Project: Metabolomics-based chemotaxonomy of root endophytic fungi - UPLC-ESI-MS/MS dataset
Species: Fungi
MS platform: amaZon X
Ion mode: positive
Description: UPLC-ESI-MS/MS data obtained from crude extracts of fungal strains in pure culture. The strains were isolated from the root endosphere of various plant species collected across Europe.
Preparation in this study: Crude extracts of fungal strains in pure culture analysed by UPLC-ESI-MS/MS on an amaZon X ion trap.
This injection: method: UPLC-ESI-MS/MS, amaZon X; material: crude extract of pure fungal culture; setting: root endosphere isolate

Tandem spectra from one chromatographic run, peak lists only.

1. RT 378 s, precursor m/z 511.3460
294.9203 100%
295.9247 15%
449.0201 12%
436.9548 6%
324.9683 5%
404.9926 5%
493.0260 4%
276.9252 3%
438.8971 3%
223.0190 3%
325.8976 3%
220.9149 3%
306.8785 2%

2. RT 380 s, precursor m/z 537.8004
432.9794 100%
435.0179 95%
477.0633 87%
479.0567 81%
308.9594 52%
250.9340 47%
478.0385 31%
433.9950 28%
248.9370 20%
252.9047 19%
294.8712 18%
521.0513 17%
324.9338 15%
461.0528 15%
393.0318 11%
463.1795 11%
437.0236 9%
414.3130 9%
455.0532 9%
205.0883 8%
390.9935 8%
479.2125 8%
479.4295 8%
520.0363 8%
491.7730 8%
235.0162 7%
471.0229 7%
241.8344 7%
251.8252 6%
298.1781 6%
499.9250 6%
518.1469 6%
450.9615 6%
202.9275 5%
460.7789 5%
439.0619 5%

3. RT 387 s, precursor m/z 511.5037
386.9887 100%
294.9319 58%
368.9738 24%
310.9634 19%
448.9937 12%
324.9769 11%
493.0651 11%
209.1229 11%
295.9592 11%
281.0561 9%
436.9663 8%
450.0424 6%
495.0696 6%
494.0627 5%
455.1020 5%
384.9371 5%
262.9388 5%
355.0029 4%
329.0375 4%
226.9590 4%
347.0531 4%
325.9720 3%
477.1154 3%
492.0023 3%
308.9145 3%
341.0469 3%
465.0322 3%
250.8508 3%
225.0072 3%
435.0249 3%
494.8516 2%
406.9838 2%
405.9283 2%
407.1977 2%
326.8918 2%
467.9283 2%

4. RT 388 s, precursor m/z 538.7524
479.0989 100%
435.0504 68%
477.0647 64%
432.9984 59%
250.9844 47%
308.9170 28%
248.9887 26%
465.0102 25%
434.0447 21%
417.0059 21%
480.0540 13%
522.0510 11%
294.8232 10%
390.9743 9%
393.0440 8%
433.0876 8%
436.0981 8%
521.1187 8%
478.1092 7%
252.8956 7%
493.0432 7%
205.0396 6%
495.2761 6%
364.9909 6%
249.9377 6%
494.9285 5%
465.9422 5%
202.9486 5%
251.9078 4%
324.9260 4%
477.9114 4%
307.9594 4%
206.9588 4%
333.1155 3%
271.0160 3%
221.8452 3%

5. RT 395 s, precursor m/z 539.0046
479.0415 100%
477.0354 65%
521.0242 62%
480.0414 51%
294.9840 42%
509.0705 35%
432.9958 35%
504.0359 35%
308.9665 33%
417.0377 32%
295.9501 29%
435.1708 29%
522.1121 27%
520.0703 26%
476.7689 21%
418.0244 21%
246.9570 20%
248.9648 18%
458.9818 18%
404.8691 15%
240.9283 15%
491.0384 15%
377.0146 14%
324.9033 13%
252.9472 13%
508.0197 13%
466.0679 12%
430.9305 12%
519.0658 12%
334.9377 12%
221.2724 11%
464.9218 11%
501.9431 11%
284.9505 11%
250.8971 11%
299.1154 11%

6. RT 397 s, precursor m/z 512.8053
294.9042 100%
308.9821 45%
386.9736 36%
493.0172 34%
451.0372 32%
208.9205 24%
452.0397 15%
495.0944 13%
324.8624 12%
369.0122 12%
494.9000 12%
480.9914 11%
264.9626 10%
407.0027 10%
408.0281 10%
269.9357 8%
437.0103 8%
276.0557 8%
388.0239 8%
325.0078 8%
439.0318 8%
221.0315 8%
367.0103 8%
494.5226 8%
163.1520 7%
420.8212 7%
424.2103 7%
462.9670 7%
496.1827 6%
181.2104 6%
481.3102 6%
384.7833 6%
326.8973 6%
233.0218 6%
295.9505 6%
284.8166 5%

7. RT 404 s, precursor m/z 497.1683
310.9642 100%
423.0369 78%
424.0318 18%
209.0032 16%
479.0666 15%
267.0001 13%
435.0236 12%
366.9455 12%
311.9691 10%
433.0128 9%
394.9355 9%
249.0297 8%
292.9529 7%
479.9962 7%
168.8778 4%
434.0146 4%
236.9680 4%
308.9914 3%
420.9959 3%
382.8570 3%
476.8111 3%
252.9713 3%
250.8505 2%
180.8978 2%

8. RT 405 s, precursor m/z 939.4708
451.0097 100%
497.0629 71%
465.1099 43%
481.0425 38%
906.2286 21%
498.0992 20%
510.9892 17%
907.1740 16%
463.0429 14%
523.1152 13%
920.4315 11%
922.4590 11%
452.0117 11%
464.0557 10%
521.1051 10%
510.0234 9%
512.1315 9%
528.9571 7%
494.9567 7%
467.0070 7%
479.8715 7%
463.8619 7%
680.0852 6%
469.0406 6%
908.1065 6%
892.9921 6%
495.1130 6%
465.9993 6%
522.1166 6%
772.3686 6%
807.2567 5%
861.6063 5%
905.8972 5%
865.2729 5%
896.2337 5%
600.1181 5%

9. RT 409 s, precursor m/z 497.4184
310.9533 100%
422.9856 65%
208.9892 65%
479.0642 57%
480.1004 19%
292.8491 13%
375.0218 13%
170.9592 13%
309.9151 12%
366.9509 11%
210.0435 10%
481.0664 10%
180.8649 9%
435.0820 9%
423.9848 8%
266.9749 8%
479.8379 8%
465.0844 7%
410.0534 7%
226.9344 7%
224.9285 7%
269.0036 6%
421.0429 6%
192.9402 6%
268.0216 6%
268.7596 6%
311.9734 5%
150.8344 5%
248.8989 5%
438.9607 4%
265.8344 4%
338.9594 4%
151.0608 4%
174.9597 4%
436.9278 4%
382.0221 4%

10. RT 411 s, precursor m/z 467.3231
294.9268 100%
295.9518 21%
406.9908 18%
392.9461 15%
405.0062 15%
449.0206 14%
418.9726 7%
324.9212 7%
407.9245 5%
351.8657 5%
393.9699 5%
209.0040 5%
394.8657 4%
262.9471 4%
236.8974 4%
168.8659 4%
316.7824 3%
408.8110 3%
403.9871 3%
276.9415 2%
332.9462 2%
232.9829 2%
449.9255 2%
296.9420 2%
450.9282 2%

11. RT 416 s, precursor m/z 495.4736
433.0406 100%
421.0029 47%
308.9338 34%
434.0428 27%
422.0064 15%
309.9262 6%
477.0854 5%
168.8986 4%
246.9471 4%
364.8799 4%
290.9165 3%
423.0282 3%
178.9222 2%
208.9987 2%
326.8900 2%

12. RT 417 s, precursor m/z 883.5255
452.9339 100%
453.0923 54%
454.1080 53%
333.0844 27%
495.0771 18%
429.4890 11%
430.1468 11%
523.2435 11%
833.3036 7%
514.8701 7%
865.3977 6%
343.1155 5%
522.8966 5%
451.8028 5%
851.0839 5%
427.0526 5%
411.0197 4%
591.2260 4%
345.9270 4%
429.2412 4%
738.9614 4%
864.8020 4%
504.3658 3%
599.0839 2%
